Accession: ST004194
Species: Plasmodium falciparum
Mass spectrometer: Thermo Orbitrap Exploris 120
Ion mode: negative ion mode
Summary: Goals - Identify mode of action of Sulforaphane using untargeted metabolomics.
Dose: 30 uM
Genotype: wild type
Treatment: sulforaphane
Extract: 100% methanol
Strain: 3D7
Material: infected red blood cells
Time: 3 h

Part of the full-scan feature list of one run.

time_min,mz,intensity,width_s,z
10.83,428.215,7.8e4,13,-
10.83,309.174,7.6e4,13,-
10.83,426.035,7.2e4,10,-
10.83,251.096,6.6e4,13,-
10.85,305.045,5.2e5,13,-
10.85,306.065,3.8e5,13,-
10.85,306.086,3.0e5,12,-
10.85,306.092,2.1e5,11,-
10.85,288.066,1.7e5,14,-
10.85,984.581,1.5e5,14,1
10.85,404.053,1.3e5,13,-
10.85,461.269,1.2e5,12,-
10.85,449.114,1.1e5,15,-
10.85,475.285,9.5e4,15,-
10.85,181.079,9.4e4,15,-
10.85,251.071,9.0e4,13,-
10.85,319.231,8.7e4,16,-
10.85,404.044,7.0e4,10,-
10.85,657.110,6.6e4,10,-
10.86,304.061,4.2e5,14,1
10.86,758.413,2.3e5,9,-
10.86,105.936,1.7e5,110,-
10.86,556.139,1.4e5,9,-
10.86,875.686,9.6e4,10,-
10.86,354.061,8.2e4,12,-
10.88,248.023,5.6e5,15,-
10.88,191.056,3.8e5,21,-
10.88,584.268,3.1e5,11,1
10.88,406.002,3.0e5,6,-
10.88,824.248,2.4e5,10,1
10.88,920.245,2.0e5,7,1
10.88,496.241,1.7e5,10,1
10.88,338.066,1.6e5,14,-
10.88,329.062,1.5e5,16,-
10.88,611.145,1.3e5,11,-
10.88,208.908,8.9e4,42,-
10.88,254.078,8.2e4,14,-
10.88,348.105,7.7e4,10,-
10.88,201.040,7.2e4,25,-
10.88,135.971,7.1e4,29,-
10.88,403.060,6.4e4,9,-
10.88,195.033,6.3e4,19,-
10.88,628.171,6.3e4,9,-
10.89,272.089,5.9e5,14,1
10.89,307.075,5.3e5,15,-
10.89,321.087,3.8e5,16,1
10.89,593.163,2.2e5,13,1
10.89,598.284,1.8e5,10,1
10.89,657.126,1.7e5,12,-
10.89,428.146,1.4e5,14,-
10.89,942.227,1.4e5,9,1
10.89,518.159,1.1e5,9,-
10.89,328.046,9.8e4,14,-
10.89,612.300,8.5e4,11,-
10.91,152.535,2.9e5,13,-
10.91,217.083,7.0e4,8,-
10.91,683.399,6.3e4,9,-
10.92,568.157,1.2e5,8,-
10.92,187.072,7.3e4,11,-
10.94,713.410,1.3e5,6,-
10.94,189.060,9.4e4,19,-
10.94,589.328,7.1e4,10,-
10.94,306.049,6.5e4,13,-
10.94,170.046,6.3e4,15,-
10.95,796.227,5.3e5,6,1
10.95,429.142,4.6e5,15,1
10.95,243.062,4.3e5,10,-
10.95,248.078,2.1e5,10,-
10.95,382.100,1.8e5,15,-
10.95,211.076,1.8e5,20,-
10.95,402.199,1.4e5,15,-
10.95,818.210,1.4e5,5,-
10.95,618.360,6.6e4,5,-
10.95,774.481,6.4e4,4,-
10.97,118.051,4.7e5,4,-
10.97,511.124,2.1e5,6,-
10.97,229.108,7.0e4,17,-
10.98,598.381,1.7e5,5,1
10.98,979.293,1.5e5,5,1
10.98,261.082,1.3e5,8,-
10.98,328.125,1.1e5,6,-
10.98,261.066,9.1e4,8,-
10.98,423.152,8.9e4,16,-
10.98,262.070,8.6e4,11,-
10.98,698.399,7.0e4,6,-
11.00,312.130,1.9e5,8,-
11.00,125.900,1.5e5,20,-
11.00,125.899,1.4e5,9,-
11.00,694.191,8.7e4,5,-
11.00,364.138,7.1e4,5,-
11.02,130.051,6.6e5,10,1
11.02,123.902,4.5e5,27,-
11.02,300.130,3.2e5,6,-
11.02,672.209,2.3e5,7,1
11.02,855.275,2.1e5,6,1
11.02,349.120,8.9e4,10,-
11.02,469.145,8.9e4,13,-
11.02,570.388,6.6e4,5,-
11.03,250.093,1.8e5,12,-
11.03,310.114,1.2e5,6,-
